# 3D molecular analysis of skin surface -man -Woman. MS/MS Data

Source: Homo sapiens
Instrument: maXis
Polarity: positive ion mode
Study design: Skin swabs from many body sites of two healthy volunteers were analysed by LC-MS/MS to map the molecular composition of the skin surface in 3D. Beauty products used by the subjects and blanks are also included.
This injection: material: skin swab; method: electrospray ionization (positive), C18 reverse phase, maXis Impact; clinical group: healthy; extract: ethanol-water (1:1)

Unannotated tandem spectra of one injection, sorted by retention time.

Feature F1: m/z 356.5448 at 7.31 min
109.121  6% / 129.077  5% / 129.102  5% / 139.112  5% / 177.166  6% / 184.159  5% / 242.931  5% / 243.943  6% / 250.255  5% / 254.249  6% / 263.237  8% / 277.172  5% / 313.289  5% / 314.300  10% / 321.315  13% / 331.301  7% / 337.232  6% / 338.339  100% / 338.403  7% / 339.344  23% / 340.350  10% / 354.353  9%

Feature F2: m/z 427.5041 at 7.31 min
128.091  9% / 133.083  9% / 135.102  9% / 138.945  10% / 147.060  8% / 148.085  9% / 155.141  9% / 201.125  10% / 220.858  9% / 222.015  8% / 288.918  8% / 297.250  8% / 299.185  9% / 309.298  12% / 324.320  11% / 347.210  12% / 347.315  100% / 348.321  17% / 348.364  11% / 369.227  8% / 386.172  8% / 423.478  14%

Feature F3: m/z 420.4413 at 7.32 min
174.919  90% / 179.051  59% / 185.130  54% / 197.113  76% / 213.216  54% / 215.208  68% / 219.131  61% / 226.135  75% / 272.239  100% / 273.218  54% / 284.159  46% / 323.193  59% / 337.151  51% / 339.281  51% / 341.263  66% / 346.177  58% / 360.237  75% / 373.980  59% / 399.231  86% / 403.322  81% / 406.913  76% / 411.748  56%

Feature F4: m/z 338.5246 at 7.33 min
82.927  74% / 97.065  74% / 100.076  69% / 108.872  67% / 135.119  66% / 140.993  59% / 142.118  92% / 149.133  95% / 158.964  100% / 173.126  69% / 189.008  75% / 199.088  69% / 219.211  67% / 226.218  59% / 240.231  85% / 241.230  69% / 248.088  67% / 261.258  85% / 303.300  87% / 312.199  64% / 313.198  64% / 322.318  62%

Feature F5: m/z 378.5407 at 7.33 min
74.905  63% / 133.100  100% / 144.077  83% / 149.068  74% / 160.144  9% / 196.129  87% / 227.237  94% / 239.153  81% / 250.047  69% / 253.197  65% / 297.106  96% / 330.658  56% / 357.245  93% / 358.355  28% / 373.199  39% / 373.269  24% / 374.970  59% / 376.300  67%

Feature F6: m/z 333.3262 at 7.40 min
109.103  42% / 111.130  54% / 118.086  42% / 136.903  45% / 161.128  45% / 163.153  51% / 163.952  36% / 203.123  36% / 216.951  49% / 239.235  42% / 241.253  52% / 245.185  44% / 257.241  39% / 282.274  36% / 297.277  35% / 308.913  42% / 309.830  50% / 313.208  37% / 313.272  80% / 315.275  100% / 331.103  36% / 331.150  69%

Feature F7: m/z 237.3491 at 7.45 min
109.096  41% / 135.113  100% / 163.144  26% / 169.071  18% / 193.080  66% / 214.032  39% / 217.196  47% / 219.206  51% / 220.207  31% / 235.132  40% / 235.166  31% / 235.199  38%

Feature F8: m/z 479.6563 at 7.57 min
98.083  40% / 113.132  40% / 131.075  57% / 133.086  42% / 168.983  37% / 177.108  100% / 195.134  42% / 198.145  38% / 232.073  35% / 283.182  66% / 285.273  59% / 313.263  37% / 314.247  34% / 329.307  87% / 438.275  44% / 441.377  43% / 449.354  36% / 463.290  37% / 464.358  35% / 466.422  34% / 477.271  42% / 477.357  39%

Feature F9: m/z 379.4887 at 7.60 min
118.898  19% / 125.093  20% / 176.062  18% / 180.093  19% / 186.119  18% / 211.779  30% / 215.178  26% / 231.967  22% / 232.073  49% / 237.156  27% / 244.145  26% / 250.084  100% / 251.089  17% / 262.987  29% / 267.277  21% / 299.153  17% / 299.266  20% / 319.198  18% / 335.155  14% / 352.169  31% / 354.031  20% / 377.277  31%

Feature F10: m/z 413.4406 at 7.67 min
95.085  51% / 125.128  49% / 139.055  68% / 165.087  61% / 177.104  71% / 194.992  68% / 228.991  72% / 283.267  55% / 289.022  63% / 291.086  52% / 295.358  61% / 297.994  53% / 327.016  81% / 330.244  59% / 337.289  59% / 351.139  56% / 358.206  52% / 373.259  64% / 391.144  100% / 394.298  67% / 411.240  65% / 411.314  67%

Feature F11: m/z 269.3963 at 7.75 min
93.072  28% / 111.078  20% / 121.097  25% / 123.115  33% / 125.097  28% / 135.112  28% / 139.112  31% / 149.131  62% / 153.126  21% / 171.140  20% / 177.158  20% / 196.179  21% / 197.002  25% / 210.194  22% / 214.185  22% / 233.225  100% / 234.229  33% / 249.852  22% / 251.233  40% / 252.236  46% / 252.274  25% / 267.160  60%

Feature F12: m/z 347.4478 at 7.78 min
137.845  27% / 151.094  67% / 194.990  67% / 213.989  55% / 250.916  40% / 273.046  77% / 288.191  52% / 291.188  52% / 295.195  57% / 297.212  88% / 297.932  93% / 305.234  37% / 315.221  70% / 317.199  80% / 317.962  63% / 330.266  42% / 337.819  100% / 342.424  32% / 345.225  68% / 345.768  37%
